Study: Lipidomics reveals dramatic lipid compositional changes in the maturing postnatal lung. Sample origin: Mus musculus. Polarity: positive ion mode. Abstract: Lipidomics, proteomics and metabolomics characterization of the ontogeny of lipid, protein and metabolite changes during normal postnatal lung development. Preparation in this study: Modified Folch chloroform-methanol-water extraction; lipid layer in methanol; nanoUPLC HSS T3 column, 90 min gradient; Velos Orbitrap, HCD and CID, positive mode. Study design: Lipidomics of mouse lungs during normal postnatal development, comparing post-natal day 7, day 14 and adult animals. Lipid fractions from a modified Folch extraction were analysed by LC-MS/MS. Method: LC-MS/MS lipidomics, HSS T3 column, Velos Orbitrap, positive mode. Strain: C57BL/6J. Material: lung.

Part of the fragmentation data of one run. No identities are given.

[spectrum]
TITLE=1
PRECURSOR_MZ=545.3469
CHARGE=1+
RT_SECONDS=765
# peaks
527.235 <100%>
472.248 <56%>
528.337 <51%>
501.114 <30%>
463.558 <28%>
445.474 <25%>
443.245 <25%>
523.462 <24%>
501.951 <22%>
186.049 <21%>
485.201 <19%>
184.177 <19%>
484.465 <18%>
469.257 <16%>
459.318 <16%>
185.135 <13%>
471.189 <12%>
486.008 <11%>
195.068 <11%>
518.460 <10%>
306.964 <9%>
489.456 <8%>
519.123 <7%>
141.116 <7%>
386.363 <7%>
488.278 <7%>
517.584 <7%>
264.292 <6%>
413.246 <6%>
315.115 <6%>
384.278 <6%>
433.161 <5%>
457.042 <5%>
275.314 <5%>
536.046 <5%>
337.953 <5%>

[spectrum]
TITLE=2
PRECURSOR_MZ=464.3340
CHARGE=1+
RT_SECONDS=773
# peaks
447.168 <100%>
243.159 <31%>
419.339 <25%>
446.251 <22%>
405.125 <21%>
401.309 <15%>
145.042 <13%>
285.233 <10%>
257.121 <9%>
217.211 <9%>
163.127 <8%>
147.139 <8%>
137.041 <8%>
131.102 <7%>
172.990 <7%>
187.054 <7%>
423.363 <7%>
387.309 <6%>
161.143 <6%>
267.186 <6%>
133.025 <6%>
159.145 <5%>
403.941 <5%>
123.107 <5%>
420.293 <5%>
447.978 <5%>
421.043 <5%>
201.237 <5%>
231.137 <4%>
233.129 <4%>
144.085 <4%>
121.134 <4%>
390.295 <4%>
151.010 <4%>
314.282 <4%>
199.146 <4%>

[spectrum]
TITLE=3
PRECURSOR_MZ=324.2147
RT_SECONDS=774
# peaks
259.174 <100%>
282.998 <45%>
277.184 <38%>
180.977 <27%>
241.162 <25%>
319.195 <22%>
282.189 <20%>
301.182 <19%>
207.147 <16%>
283.175 <16%>
264.205 <15%>
101.009 <13%>
298.909 <10%>
306.220 <10%>
189.139 <10%>
109.975 <10%>
309.959 <10%>
278.872 <10%>
283.881 <9%>
113.964 <9%>
179.787 <8%>

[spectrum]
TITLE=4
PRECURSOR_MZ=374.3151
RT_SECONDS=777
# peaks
374.315 <100%>
315.242 <12%>
314.239 <7%>
212.208 <2%>
313.235 <1%>
213.210 <1%>
144.101 <1%>
211.204 <1%>

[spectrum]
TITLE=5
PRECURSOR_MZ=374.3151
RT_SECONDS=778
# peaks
315.215 <100%>
314.254 <49%>
319.093 <19%>
85.049 <13%>
212.157 <9%>
211.205 <6%>
86.063 <6%>
213.251 <6%>
316.238 <4%>
357.266 <3%>
329.283 <3%>
356.143 <2%>

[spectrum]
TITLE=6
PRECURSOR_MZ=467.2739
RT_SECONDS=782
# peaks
450.276 <100%>
184.026 <71%>
449.258 <55%>
407.147 <12%>
422.299 <9%>
408.284 <8%>
104.077 <7%>
423.024 <7%>
444.778 <7%>
458.726 <6%>
424.103 <5%>
366.784 <4%>
451.520 <4%>
431.364 <4%>
409.754 <4%>
379.334 <3%>
420.195 <3%>
385.956 <3%>
404.284 <2%>
311.788 <2%>
313.313 <2%>
252.177 <2%>

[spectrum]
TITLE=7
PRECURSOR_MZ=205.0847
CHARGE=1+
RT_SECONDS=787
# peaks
145.004 <100%>
187.145 <23%>
149.164 <16%>
147.168 <11%>
162.919 <9%>
135.016 <6%>
148.147 <6%>
143.839 <5%>
134.110 <4%>
188.053 <3%>
123.090 <3%>
173.155 <3%>
163.878 <3%>

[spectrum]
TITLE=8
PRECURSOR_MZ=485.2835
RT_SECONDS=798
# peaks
467.260 <100%>
468.353 <85%>
425.144 <62%>
426.236 <47%>
440.912 <34%>
422.244 <21%>
443.283 <16%>
463.208 <16%>
271.152 <14%>
339.003 <13%>
195.203 <12%>
404.000 <11%>
447.486 <11%>
239.209 <10%>
234.990 <9%>
359.263 <9%>
449.259 <8%>
441.949 <8%>
437.211 <8%>
423.426 <8%>
427.388 <8%>
470.128 <7%>
476.935 <7%>
456.170 <6%>
385.245 <6%>
177.113 <6%>
307.036 <6%>
165.014 <5%>
327.348 <5%>
371.269 <5%>
354.179 <5%>
403.300 <5%>
132.960 <5%>
411.222 <5%>
421.316 <4%>
309.199 <4%>

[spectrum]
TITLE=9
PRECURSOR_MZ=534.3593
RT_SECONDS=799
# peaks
489.274 <100%>
517.359 <87%>
488.323 <21%>
433.177 <19%>
516.392 <8%>
432.203 <7%>
473.411 <4%>
475.052 <4%>
490.892 <3%>
394.374 <3%>
431.205 <2%>
518.314 <2%>

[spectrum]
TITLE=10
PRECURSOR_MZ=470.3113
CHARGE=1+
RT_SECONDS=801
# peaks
452.295 <100%>
184.011 <16%>
411.180 <15%>
104.080 <10%>
185.018 <8%>
186.085 <6%>
450.391 <6%>
105.138 <4%>
451.336 <3%>
453.289 <3%>

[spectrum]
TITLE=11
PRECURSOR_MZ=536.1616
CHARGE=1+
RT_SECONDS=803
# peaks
299.060 <100%>
281.050 <49%>
149.044 <44%>
415.034 <39%>
344.974 <24%>
167.054 <17%>
359.026 <14%>
223.062 <10%>
221.083 <9%>
239.093 <6%>
341.016 <5%>
335.217 <5%>
225.042 <5%>
355.068 <3%>
184.072 <3%>

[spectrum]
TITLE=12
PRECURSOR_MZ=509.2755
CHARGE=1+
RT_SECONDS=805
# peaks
453.209 <100%>
491.191 <72%>
449.303 <33%>
464.904 <29%>
492.159 <26%>
427.004 <14%>
271.047 <13%>
450.094 <12%>
454.284 <11%>
480.969 <11%>
487.409 <9%>
479.203 <9%>
346.296 <8%>
435.099 <8%>
423.982 <7%>
473.381 <7%>
448.119 <7%>
493.047 <7%>
355.001 <6%>
411.061 <6%>
467.062 <5%>
356.030 <5%>
265.106 <5%>
380.192 <5%>
397.010 <4%>
446.981 <4%>
341.039 <4%>
258.041 <4%>
490.359 <4%>
275.099 <4%>
280.998 <4%>
403.788 <4%>
501.167 <4%>
489.516 <3%>
184.182 <3%>
484.134 <3%>

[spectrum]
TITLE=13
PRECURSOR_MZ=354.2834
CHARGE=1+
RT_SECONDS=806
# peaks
103.026 <100%>
175.039 <64%>
337.236 <36%>
336.268 <6%>
309.211 <2%>

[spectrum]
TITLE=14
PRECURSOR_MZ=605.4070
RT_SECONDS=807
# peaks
547.331 <100%>
560.454 <44%>
503.201 <24%>
546.400 <23%>
265.241 <16%>
587.193 <15%>
532.247 <12%>
588.448 <10%>
545.237 <10%>
559.458 <8%>
267.238 <7%>
574.326 <6%>
531.345 <6%>
513.136 <6%>
561.078 <4%>
581.340 <3%>
278.174 <3%>
266.212 <3%>
502.196 <3%>
550.978 <3%>
321.361 <2%>

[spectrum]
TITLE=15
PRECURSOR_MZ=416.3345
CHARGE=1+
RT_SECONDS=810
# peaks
357.175 <100%>
339.185 <70%>
144.930 <44%>
237.125 <32%>
255.223 <21%>
219.186 <18%>
358.205 <8%>
269.105 <8%>
398.292 <8%>
340.101 <8%>
84.955 <6%>
371.291 <5%>
283.198 <5%>
241.120 <5%>
297.218 <4%>
103.104 <4%>
399.289 <3%>
353.352 <3%>
153.116 <3%>
149.094 <3%>
135.041 <2%>
373.166 <2%>
157.061 <2%>
227.044 <2%>
204.081 <2%>

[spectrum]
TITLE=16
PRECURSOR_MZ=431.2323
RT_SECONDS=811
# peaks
98.984 <100%>
416.239 <55%>
208.952 <29%>
375.170 <28%>
146.981 <18%>
210.949 <17%>
415.235 <14%>
285.241 <13%>
319.107 <10%>
361.024 <10%>
388.212 <8%>
320.916 <5%>
373.189 <4%>
343.015 <4%>
318.919 <3%>

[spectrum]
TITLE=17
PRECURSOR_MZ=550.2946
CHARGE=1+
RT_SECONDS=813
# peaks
490.354 <100%>
532.226 <71%>
491.336 <61%>
507.265 <33%>
476.326 <18%>
322.029 <16%>
533.324 <16%>
477.210 <11%>
447.285 <10%>
505.972 <9%>
528.049 <9%>
221.094 <9%>
498.396 <7%>
541.200 <7%>
514.290 <6%>
492.382 <6%>
499.748 <6%>
512.247 <6%>
336.358 <5%>
469.402 <5%>
515.194 <5%>
529.036 <5%>
465.106 <4%>
400.275 <4%>
313.232 <4%>
365.295 <4%>
489.215 <4%>
513.325 <4%>
508.098 <4%>
534.195 <4%>
518.538 <4%>
410.320 <3%>
394.394 <3%>
378.191 <3%>
368.339 <3%>
456.509 <3%>

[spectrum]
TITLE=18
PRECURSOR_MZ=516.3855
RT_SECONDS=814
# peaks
471.333 <100%>
457.227 <31%>
359.200 <25%>
472.373 <8%>
458.189 <6%>
277.237 <5%>
404.298 <4%>
498.425 <3%>
321.286 <3%>

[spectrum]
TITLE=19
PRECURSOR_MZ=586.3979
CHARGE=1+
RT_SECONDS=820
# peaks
569.432 <100%>
568.368 <48%>
536.469 <31%>
526.293 <28%>
564.050 <16%>
523.219 <16%>
534.918 <14%>
531.810 <13%>
577.191 <12%>
377.120 <12%>
487.314 <11%>
514.932 <11%>
511.342 <10%>
468.343 <10%>
527.312 <9%>
499.253 <9%>
274.181 <8%>
513.203 <8%>
490.233 <8%>
383.849 <8%>
528.246 <8%>
251.099 <7%>
472.100 <7%>
483.191 <7%>
349.932 <7%>
385.890 <6%>
551.687 <6%>
550.210 <6%>
456.273 <5%>
476.161 <5%>
553.138 <5%>
160.119 <5%>
560.159 <5%>
512.404 <5%>
387.159 <5%>
529.279 <5%>

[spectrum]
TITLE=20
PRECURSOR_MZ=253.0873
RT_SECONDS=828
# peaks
235.125 <100%>
196.134 <56%>
236.246 <35%>
138.103 <28%>
178.192 <21%>
210.985 <16%>
195.087 <15%>
197.123 <5%>
139.059 <5%>
217.194 <5%>
194.141 <5%>
207.202 <5%>
193.055 <5%>
141.113 <4%>
169.181 <4%>
210.240 <4%>
189.150 <3%>
155.189 <3%>
180.142 <3%>
97.985 <2%>
137.113 <2%>
151.052 <2%>
191.134 <2%>
151.994 <2%>

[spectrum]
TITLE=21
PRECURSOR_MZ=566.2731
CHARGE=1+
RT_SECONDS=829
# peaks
506.259 <100%>
507.324 <69%>
548.401 <63%>
184.053 <60%>
522.226 <24%>
463.151 <19%>
372.139 <19%>
549.398 <18%>
520.713 <16%>
447.106 <14%>
282.944 <12%>
452.287 <11%>
508.376 <11%>
422.195 <10%>
493.320 <9%>
515.393 <8%>
537.355 <8%>
262.052 <8%>
558.059 <7%>
538.220 <7%>
277.332 <7%>
398.287 <7%>
524.046 <6%>
448.000 <6%>
523.149 <6%>
535.222 <6%>
544.844 <6%>
534.479 <6%>
240.084 <6%>
479.109 <6%>
346.974 <5%>
407.148 <5%>
490.330 <5%>
365.253 <5%>
531.453 <5%>
492.300 <5%>

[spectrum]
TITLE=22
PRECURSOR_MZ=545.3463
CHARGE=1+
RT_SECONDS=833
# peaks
184.072 <100%>
232.948 <32%>
176.923 <26%>
471.177 <19%>
185.076 <19%>
451.159 <18%>
267.287 <18%>
306.985 <17%>
250.958 <14%>
104.107 <12%>
214.937 <11%>
285.293 <9%>
154.973 <6%>
203.973 <6%>
529.328 <6%>
386.897 <5%>
165.111 <5%>
319.742 <5%>
133.102 <5%>
225.010 <5%>

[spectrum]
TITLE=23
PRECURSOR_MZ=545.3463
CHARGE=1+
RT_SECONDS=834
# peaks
285.269 <100%>
527.355 <77%>
284.270 <40%>
471.270 <28%>
443.193 <28%>
472.307 <25%>
184.008 <21%>
487.439 <20%>
528.347 <13%>
486.344 <13%>
502.237 <12%>
453.216 <12%>
536.788 <10%>
488.936 <10%>
185.062 <10%>
485.216 <9%>
501.176 <9%>
500.407 <9%>
286.837 <9%>
519.176 <9%>
306.914 <9%>
494.173 <7%>
384.432 <6%>
479.263 <6%>
273.085 <5%>
303.305 <5%>
282.114 <5%>
390.339 <5%>
399.236 <5%>
498.235 <5%>
424.260 <4%>
221.190 <4%>
450.054 <4%>
181.086 <4%>
513.271 <4%>
459.453 <4%>

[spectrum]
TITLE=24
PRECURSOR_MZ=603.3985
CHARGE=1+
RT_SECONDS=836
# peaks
545.308 <100%>
585.274 <15%>
529.279 <10%>
516.267 <8%>
586.467 <7%>
557.529 <6%>
594.556 <6%>
474.271 <5%>
389.251 <5%>
544.028 <5%>
551.645 <5%>
515.048 <4%>
546.297 <4%>
558.735 <4%>
521.088 <4%>
319.306 <4%>
321.075 <3%>
489.318 <3%>
309.152 <3%>
501.201 <3%>
265.267 <3%>
491.492 <3%>
496.014 <3%>
364.818 <3%>
353.201 <3%>
568.124 <3%>
259.156 <2%>
574.320 <2%>
601.292 <2%>
419.135 <2%>
409.277 <2%>
263.855 <2%>
226.121 <2%>

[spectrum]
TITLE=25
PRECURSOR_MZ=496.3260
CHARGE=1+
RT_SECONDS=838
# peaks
184.072 <100%>
185.076 <26%>
186.076 <20%>
104.107 <9%>
478.320 <2%>

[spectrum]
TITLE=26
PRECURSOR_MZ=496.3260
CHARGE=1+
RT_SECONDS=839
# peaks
478.298 <100%>
183.979 <80%>
184.985 <26%>
186.000 <19%>
479.259 <8%>
451.523 <4%>
476.310 <3%>

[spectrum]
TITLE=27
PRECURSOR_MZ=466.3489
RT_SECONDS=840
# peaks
407.240 <100%>
449.307 <97%>
448.384 <94%>
406.174 <63%>
421.288 <59%>
403.377 <42%>
145.032 <26%>
287.312 <25%>
148.852 <23%>
227.189 <22%>
135.086 <21%>
283.217 <21%>
440.953 <20%>
144.094 <19%>
253.225 <19%>
430.229 <18%>
161.103 <18%>
242.816 <18%>
389.250 <18%>
440.257 <18%>
422.886 <17%>
357.250 <16%>
450.333 <15%>
147.105 <15%>
133.153 <14%>
391.440 <14%>
385.257 <14%>
308.102 <13%>
319.128 <13%>
245.199 <13%>
173.215 <13%>
337.074 <12%>
185.134 <12%>
303.174 <11%>
183.033 <11%>
409.123 <11%>

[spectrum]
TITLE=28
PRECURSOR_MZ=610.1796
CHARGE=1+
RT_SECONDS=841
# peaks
285.008 <100%>
355.068 <85%>
299.060 <47%>
221.083 <44%>
149.044 <37%>
239.093 <33%>
400.982 <24%>
281.049 <22%>
418.992 <18%>
167.055 <16%>
344.974 <13%>
184.072 <10%>
415.033 <7%>
225.042 <7%>
268.976 <5%>
266.998 <4%>
359.027 <3%>
104.106 <3%>

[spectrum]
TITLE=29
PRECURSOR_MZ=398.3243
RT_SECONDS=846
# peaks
299.089 <100%>
339.188 <76%>
198.978 <15%>
237.140 <13%>
340.250 <12%>
380.314 <12%>
85.048 <8%>
255.150 <6%>
219.210 <6%>
269.076 <6%>
381.115 <6%>
283.120 <5%>
241.025 <4%>
238.111 <3%>
157.037 <3%>
256.033 <3%>
171.036 <3%>
297.157 <3%>
284.128 <2%>
123.072 <2%>

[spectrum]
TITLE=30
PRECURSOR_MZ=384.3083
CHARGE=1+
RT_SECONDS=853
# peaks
227.104 <100%>
272.072 <56%>
339.326 <45%>
271.111 <32%>
337.241 <31%>
367.306 <30%>
175.056 <30%>
366.273 <28%>
103.062 <27%>
324.223 <13%>
325.274 <11%>
310.322 <6%>
321.363 <5%>
176.136 <4%>
127.159 <4%>
327.117 <3%>
297.289 <3%>
247.236 <3%>
296.346 <3%>
165.143 <3%>
349.322 <3%>
212.022 <3%>
338.675 <2%>
353.063 <2%>
184.171 <2%>
339.978 <2%>
340.897 <2%>

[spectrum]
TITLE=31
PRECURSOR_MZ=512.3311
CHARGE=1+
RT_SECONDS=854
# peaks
494.308 <100%>
183.999 <55%>
495.417 <20%>

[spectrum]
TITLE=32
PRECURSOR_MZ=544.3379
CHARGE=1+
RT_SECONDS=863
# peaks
183.984 <100%>
284.216 <90%>
526.338 <87%>
302.290 <12%>
527.141 <8%>
266.314 <4%>
485.304 <3%>
535.165 <2%>

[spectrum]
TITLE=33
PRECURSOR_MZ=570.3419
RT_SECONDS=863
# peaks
184.072 <100%>
185.076 <32%>
186.076 <20%>
552.331 <4%>
104.107 <3%>

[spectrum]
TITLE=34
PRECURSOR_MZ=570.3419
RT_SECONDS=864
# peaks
552.319 <100%>
184.000 <59%>
184.950 <24%>
185.984 <12%>
553.362 <6%>
550.415 <2%>

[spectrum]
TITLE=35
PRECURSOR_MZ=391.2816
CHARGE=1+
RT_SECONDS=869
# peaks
148.929 <100%>
279.112 <98%>
113.016 <37%>
261.080 <22%>
167.029 <19%>
373.261 <10%>
331.106 <4%>
280.053 <4%>
195.063 <3%>
346.949 <3%>
278.142 <3%>
379.827 <3%>
333.170 <2%>
334.320 <2%>

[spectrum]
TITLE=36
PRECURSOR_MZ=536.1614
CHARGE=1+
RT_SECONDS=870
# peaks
299.060 <100%>
281.049 <48%>
149.044 <44%>
415.034 <37%>
344.974 <23%>
167.054 <18%>
359.026 <15%>
221.083 <8%>
223.062 <8%>
239.093 <6%>
341.016 <5%>
225.041 <3%>
326.964 <2%>

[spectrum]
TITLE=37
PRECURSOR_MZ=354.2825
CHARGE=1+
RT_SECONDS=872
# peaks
103.055 <100%>
175.080 <65%>
337.204 <40%>
336.247 <8%>
309.264 <3%>
255.098 <2%>

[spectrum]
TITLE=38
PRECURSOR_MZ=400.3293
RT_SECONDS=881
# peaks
300.142 <100%>
341.201 <79%>
383.235 <44%>
299.123 <41%>
382.152 <30%>
340.181 <27%>
256.181 <22%>
199.034 <18%>
239.213 <14%>
238.176 <13%>
365.364 <11%>
355.217 <11%>
271.182 <11%>
285.164 <10%>
342.198 <9%>
337.366 <8%>
257.147 <7%>
200.117 <6%>
274.310 <6%>
311.359 <6%>
255.083 <6%>
357.152 <5%>
284.228 <5%>
270.064 <5%>
358.301 <5%>
184.202 <4%>
297.137 <4%>
219.215 <4%>
269.168 <4%>
156.945 <3%>
128.941 <3%>
243.016 <3%>
139.104 <3%>
279.266 <3%>
326.184 <3%>
314.249 <3%>

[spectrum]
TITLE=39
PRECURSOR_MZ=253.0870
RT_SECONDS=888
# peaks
235.168 <100%>
196.154 <61%>
236.247 <38%>
138.169 <37%>
178.227 <21%>
210.923 <20%>
193.240 <9%>
195.121 <8%>
217.229 <6%>
165.099 <6%>
154.172 <4%>
151.133 <4%>
137.046 <4%>
139.150 <3%>
197.143 <3%>
169.176 <3%>
140.116 <3%>
182.205 <3%>
207.175 <3%>
180.134 <3%>
125.121 <2%>
123.051 <2%>
171.098 <2%>
221.198 <2%>

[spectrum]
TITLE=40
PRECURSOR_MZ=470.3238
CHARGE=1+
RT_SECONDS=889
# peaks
411.175 <100%>
452.287 <95%>
407.222 <75%>
329.217 <27%>
453.226 <18%>
412.242 <17%>
425.400 <12%>
184.062 <11%>
213.197 <10%>
215.189 <10%>
173.064 <9%>
185.148 <9%>
159.134 <9%>
130.988 <7%>
203.149 <7%>
461.987 <7%>
171.065 <6%>
450.234 <6%>
410.132 <6%>
135.138 <5%>
109.103 <5%>
145.049 <5%>
181.167 <5%>
187.171 <5%>
175.177 <5%>
121.075 <5%>
426.089 <5%>
129.159 <5%>
117.100 <5%>
107.076 <5%>
183.078 <5%>
426.990 <5%>
440.343 <5%>
309.235 <4%>
209.152 <4%>
161.130 <4%>
